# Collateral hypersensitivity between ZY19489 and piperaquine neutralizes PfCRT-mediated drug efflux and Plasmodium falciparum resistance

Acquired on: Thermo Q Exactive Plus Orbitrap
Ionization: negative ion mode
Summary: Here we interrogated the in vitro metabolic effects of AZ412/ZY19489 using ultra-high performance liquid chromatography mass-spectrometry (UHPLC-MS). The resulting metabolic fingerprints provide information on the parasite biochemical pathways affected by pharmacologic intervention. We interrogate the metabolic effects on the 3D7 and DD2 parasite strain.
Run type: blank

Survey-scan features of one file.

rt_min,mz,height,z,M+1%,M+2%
3.23,87.045,2.5e6,-,-,-
3.26,116.929,4.8e5,-,-,-
3.35,87.045,2.4e6,-,-,-
3.48,87.045,2.3e6,-,-,-
3.49,159.103,1.2e6,-,-,-
3.49,141.017,9.7e5,-,-,-
3.57,87.045,2.1e6,-,-,-
3.69,87.045,2.6e6,-,-,-
3.82,87.045,1.4e6,-,-,-
3.84,87.045,1.6e6,-,-,-
4.15,87.045,1.9e6,-,-,-
4.32,137.041,5.0e5,-,-,-
4.42,87.045,2.3e6,-,-,-
4.44,141.017,8.6e5,-,-,-
4.46,87.045,2.2e6,-,-,-
4.58,87.045,1.9e6,-,-,-
4.72,87.045,1.8e6,-,-,-
5.62,159.103,1.1e6,-,-,-
6.08,87.045,1.8e6,-,-,-
6.39,141.017,8.0e5,-,-,-
6.41,87.045,1.6e6,-,-,-
6.50,87.045,1.5e6,-,-,-
6.58,141.017,9.4e5,-,-,-
6.59,87.045,1.3e6,-,-,-
6.70,87.045,1.4e6,-,-,-
6.78,87.045,1.4e6,-,-,-
7.05,141.017,1.5e6,-,-,-
7.18,141.017,1.6e6,-,-,-
7.19,87.045,1.0e6,-,-,-
7.28,155.002,6.0e5,-,-,-
7.32,87.045,1.2e6,-,-,-
7.37,141.017,1.9e6,-,-,-
7.40,141.017,1.9e6,-,-,-
7.55,87.045,1.6e6,-,-,-
7.55,121.030,9.9e5,-,-,-
7.55,153.016,5.1e5,-,-,-
7.56,159.103,1.5e6,-,-,-
7.56,89.024,9.3e5,1,3,-
7.59,89.024,8.7e5,-,-,-
7.62,141.017,2.8e6,-,-,-
7.71,89.024,7.6e5,-,-,-
7.75,87.045,1.3e6,-,-,-
7.84,87.045,1.4e6,-,-,-
7.85,89.024,9.8e5,-,-,-
7.91,87.045,1.6e6,-,-,-
7.92,199.038,7.4e5,1,6,-
8.03,141.017,3.2e6,-,-,-
8.05,87.045,1.4e6,-,-,-
8.08,159.103,1.6e6,-,-,-
8.08,217.003,4.9e5,-,-,-
8.09,103.040,6.1e5,-,-,-
8.16,87.045,1.6e6,-,-,-
8.25,141.017,3.0e6,-,-,-
8.25,87.045,1.7e6,-,-,-
8.25,89.024,6.9e5,-,-,-
8.36,141.017,2.9e6,-,-,-
8.47,87.045,1.8e6,-,-,-
8.61,87.045,2.0e6,-,-,-
8.63,141.017,3.0e6,-,-,-
8.66,89.024,7.4e5,-,-,-
8.67,141.017,3.1e6,-,-,-
8.75,141.017,2.9e6,-,-,-
8.81,87.045,2.2e6,1,5,1
8.91,141.017,3.1e6,-,-,-
8.97,87.045,2.3e6,-,-,-
9.06,89.024,6.1e5,-,-,-
9.09,159.103,1.4e6,-,-,-
9.24,141.017,3.1e6,-,-,-
9.33,87.045,2.0e6,-,-,-
9.50,141.017,3.0e6,-,-,-
9.50,87.045,2.3e6,-,-,-
9.67,159.103,7.7e5,-,-,-
9.95,141.017,1.5e6,-,-,-
10.03,159.103,8.7e5,-,-,-
10.07,214.182,4.4e5,-,-,-
10.20,159.103,8.8e5,-,-,-
10.21,214.182,5.0e5,-,-,-
10.29,159.103,9.1e5,-,-,-
10.48,214.182,6.5e5,-,-,-
10.61,214.182,7.3e5,-,-,-
10.70,159.103,1.0e6,-,-,-
10.76,214.182,8.2e5,-,-,-
10.92,157.124,4.6e5,-,-,-
11.00,159.103,1.1e6,-,-,-
11.03,214.182,9.4e5,1,13,-
11.11,214.182,9.0e5,-,-,-
11.28,141.017,1.8e6,-,-,-
11.43,141.017,1.8e6,-,-,-
11.43,159.103,1.1e6,-,-,-
11.43,214.182,5.7e5,-,-,-
11.58,214.182,6.8e5,-,-,-
11.63,141.017,1.7e6,-,-,-
11.67,159.103,1.1e6,-,-,-
11.72,171.103,4.3e5,-,-,-
11.83,214.182,5.5e5,-,-,-
11.99,141.017,1.9e6,-,-,-
12.09,233.104,8.9e5,1,11,-
12.24,171.103,4.3e5,-,-,-
12.34,157.087,4.7e5,-,-,-
12.52,218.140,1.2e6,1,12,1
